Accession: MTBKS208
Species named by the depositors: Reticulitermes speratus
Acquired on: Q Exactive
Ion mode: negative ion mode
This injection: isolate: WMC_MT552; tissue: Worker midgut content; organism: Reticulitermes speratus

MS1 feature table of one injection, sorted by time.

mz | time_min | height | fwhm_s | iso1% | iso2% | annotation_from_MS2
756.5532 | 35.45 | 5.5e4 | 13 | - | - |
857.5221 | 35.45 | 4.4e4 | 18 | - | - |
742.5375 | 35.49 | 2.2e7 | 11 | 48 | 13 |
810.5255 | 35.49 | 1.4e6 | 15 | 49 | 13 |
872.4958 | 35.49 | 3.5e5 | 15 | 45 | 14 |
894.4870 | 35.49 | 2.4e5 | 15 | 51 | - |
888.4688 | 35.49 | 1.3e5 | 15 | 64 | 76 |
840.5089 | 35.49 | 1.2e5 | 13 | - | - |
800.4971 | 35.49 | 1.2e5 | 15 | 53 | 46 |
1486.0833 | 35.49 | 1.1e5 | 11 | 66 | - |
910.4607 | 35.49 | 1.1e5 | 18 | 62 | 31 |
816.4709 | 35.49 | 1.1e5 | 13 | 49 | 37 |
892.4660 | 35.49 | 7.4e4 | 18 | - | - |
826.4992 | 35.52 | 1.2e6 | 15 | 40 | 16 |
805.5345 | 35.52 | 1.7e5 | 11 | 42 | - |
887.4685 | 35.52 | 1.3e5 | 13 | - | - |
842.4626 | 35.52 | 1.1e5 | 18 | - | - |
904.5124 | 35.52 | 5.7e4 | 15 | - | - |
978.4488 | 35.52 | 5.4e4 | 15 | - | - |
929.4707 | 35.52 | 4.2e4 | 11 | - | - |
933.4658 | 35.56 | 9.4e4 | 13 | 59 | - |
596.5250 | 35.56 | 5.6e4 | 20 | - | - |
962.4722 | 35.56 | 4.7e4 | 15 | - | - |
1002.4540 | 35.56 | 4.5e4 | 18 | - | - |
424.9861 | 35.60 | 4.6e4 | 231 | - | - |
584.5245 | 35.60 | 4.3e4 | 15 | - | - |
766.5385 | 35.67 | 2.7e5 | 11 | 49 | - |
626.5356 | 35.67 | 1.4e5 | 14 | 47 | - |
581.5256 | 35.67 | 9.6e4 | 11 | 35 | - |
303.9134 | 35.67 | 4.2e4 | 337 | - | - |
849.5853 | 35.75 | 1.4e5 | 15 | 59 | - |
818.5912 | 35.79 | 2.8e5 | 17 | 38 | 14 |
801.6119 | 35.79 | 2.6e5 | 15 | 51 | - |
886.5783 | 35.79 | 4.5e4 | 15 | - | - |
730.5388 | 35.89 | 3.4e5 | 14 | 41 | 13 |
768.5539 | 35.92 | 7.6e4 | 14 | 54 | - |
626.5363 | 36.02 | 1.5e5 | 12 | 44 | - |
609.5288 | 36.16 | 6.6e4 | 8 | - | - |
730.5389 | 36.29 | 4.9e5 | 12 | 46 | 14 |
798.5260 | 36.29 | 7.0e4 | 12 | 48 | - |
608.5257 | 36.33 | 1.8e5 | 22 | - | - |
697.5652 | 36.33 | 1.5e5 | 16 | 42 | 9 |
700.5286 | 36.33 | 1.4e5 | 12 | 50 | - |
598.4972 | 36.33 | 5.0e4 | 10 | - | - |
378.9181 | 36.33 | 4.9e4 | 96 | - | - |
814.5017 | 36.33 | 4.5e4 | 12 | - | - |
798.6095 | 36.43 | 4.7e4 | 8 | 37 | - |
756.5546 | 36.47 | 1.2e5 | 16 | 50 | 13 |
304.9140 | 36.53 | 2.0e5 | 454 | - | - |
806.5911 | 36.53 | 1.3e5 | 14 | 53 | 13 |
456.8622 | 36.53 | 5.0e4 | 99 | - | - |
726.5442 | 36.57 | 1.5e5 | 12 | 40 | - |
288.9365 | 36.60 | 4.9e4 | 370 | - | - |
610.5410 | 36.64 | 9.2e4 | 14 | - | - |
803.6276 | 36.64 | 6.0e4 | 16 | 43 | - |
750.5439 | 36.70 | 1.8e5 | 12 | 59 | - | C43H77NO7P-
640.5518 | 36.70 | 6.2e4 | 14 | 41 | - |
816.6120 | 36.70 | 4.8e4 | 14 | 53 | - |
962.5637 | 36.77 | 6.2e4 | 12 | 64 | - |
832.6063 | 36.80 | 2.3e6 | 12 | 53 | 15 |
900.5935 | 36.80 | 2.4e5 | 12 | 64 | 18 |
916.5676 | 36.80 | 2.4e5 | 12 | 46 | 22 |
822.5778 | 36.80 | 9.1e4 | 12 | 53 | 37 |
984.5554 | 36.80 | 7.4e4 | 12 | 47 | - |
968.5810 | 36.80 | 4.9e4 | 10 | 40 | - |
849.5972 | 36.80 | 4.4e4 | 14 | 51 | - |
726.5436 | 36.90 | 1.1e6 | 12 | 48 | - |
794.5309 | 36.90 | 1.2e5 | 12 | 49 | - |
810.5041 | 36.90 | 9.2e4 | 12 | 53 | - |
752.5592 | 36.97 | 3.9e5 | 14 | 49 | 11 |
718.5385 | 37.01 | 5.1e4 | 12 | 40 | - |
820.6072 | 37.11 | 4.9e4 | 12 | 58 | - |
699.5806 | 37.14 | 8.4e4 | 19 | 36 | - |
600.5123 | 37.14 | 4.4e4 | 14 | - | - |
728.5595 | 37.17 | 1.2e6 | 10 | 46 | 13 |
610.5409 | 37.17 | 2.0e5 | 12 | 39 | - |
796.5461 | 37.17 | 1.4e5 | 10 | 45 | - |
372.9015 | 37.17 | 4.9e4 | 99 | - | - |
744.5536 | 37.25 | 7.6e6 | 11 | 46 | 13 |
812.5421 | 37.25 | 7.8e5 | 11 | 40 | 10 |
828.5151 | 37.25 | 5.8e5 | 11 | 48 | 17 |
874.5115 | 37.25 | 1.8e5 | 12 | 50 | - |
896.5023 | 37.25 | 1.2e5 | 14 | 61 | - |
880.5302 | 37.25 | 1.0e5 | 11 | 38 | - |
842.5240 | 37.25 | 6.8e4 | 12 | 41 | - |
844.4788 | 37.25 | 6.5e4 | 11 | - | - |
802.5136 | 37.25 | 6.2e4 | 15 | 55 | 54 |
912.4765 | 37.25 | 6.2e4 | 20 | 49 | - |
807.5501 | 37.25 | 6.0e4 | 12 | 39 | - |
889.4847 | 37.25 | 5.4e4 | 11 | 84 | - |
818.4859 | 37.25 | 5.3e4 | 14 | 48 | 62 |
942.4994 | 37.25 | 5.0e4 | 15 | 57 | - |
959.4771 | 37.25 | 4.7e4 | 10 | - | - |
289.8854 | 37.32 | 4.5e4 | 55 | - | - |
770.5698 | 37.38 | 1.8e5 | 10 | 51 | - | C43H82NO8P [M-H]-
846.6225 | 37.38 | 4.2e4 | 22 | 48 | - |
707.5273 | 37.51 | 4.2e4 | 10 | - | - |
248.9604 | 37.58 | 6.1e4 | 617 | - | - |
462.8796 | 37.58 | 4.6e4 | 331 | - | - |
758.5699 | 37.76 | 2.3e5 | 17 | 54 | 12 | PE 37:1, C42H82NO8P [M-H]-
